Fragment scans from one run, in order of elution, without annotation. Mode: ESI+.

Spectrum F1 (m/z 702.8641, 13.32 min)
430.914[5]  362.927[20]  294.939[6]  226.952[100]  158.964[54]  90.977[40]

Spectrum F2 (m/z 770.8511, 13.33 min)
634.441[2]  430.914[10]  362.927[23]  294.939[5]  226.952[100]  158.964[47]  90.977[31]

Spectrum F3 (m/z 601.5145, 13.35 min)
601.517[100]  583.552[7]  560.501[40]  534.486[1]  459.382[9]  283.284[4]  282.279[4]  272.068[1]  264.270[2]  209.115[22]  191.963[1]  91.922[2]

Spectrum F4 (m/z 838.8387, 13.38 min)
634.447[2]  498.901[2]  430.915[20]  362.926[25]  294.939[6]  226.952[100]  158.964[40]  90.977[25]

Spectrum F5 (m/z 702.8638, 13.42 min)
430.913[5]  362.927[20]  294.939[7]  226.952[100]  158.964[51]  90.977[38]

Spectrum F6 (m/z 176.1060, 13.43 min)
176.106[41]  153.090[4]  136.075[3]  135.079[100]  134.072[42]  109.040[2]  108.069[4]  95.061[3]  94.053[14]  93.045[4]  82.053[4]

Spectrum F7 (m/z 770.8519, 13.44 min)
430.914[10]  362.926[20]  294.939[5]  226.952[100]  158.964[49]  90.977[34]

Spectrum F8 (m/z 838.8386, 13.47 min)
430.914[21]  362.926[23]  294.939[6]  226.952[100]  158.964[46]  90.977[29]

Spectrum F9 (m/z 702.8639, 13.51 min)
430.915[6]  362.927[19]  294.939[6]  226.952[100]  158.964[53]  90.977[39]

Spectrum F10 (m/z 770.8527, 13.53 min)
430.913[10]  362.927[22]  294.939[6]  226.952[100]  158.964[51]  90.977[36]

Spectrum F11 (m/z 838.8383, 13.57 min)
430.914[17]  362.927[24]  294.940[5]  226.952[100]  158.964[45]  90.977[28]

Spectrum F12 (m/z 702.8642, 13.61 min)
430.914[5]  362.927[19]  294.940[6]  226.952[100]  158.964[50]  90.977[36]

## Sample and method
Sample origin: Mus musculus
Instrument: Q Exactive
Run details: extract: methanol-water (4:1); material: feces; health: healthy; treatment: normal chow diet (control); time: day 96; method: C18 reverse phase, positive ESI, Q Exactive
Title: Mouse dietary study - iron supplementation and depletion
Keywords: Dietary study, iron, metals
Accession: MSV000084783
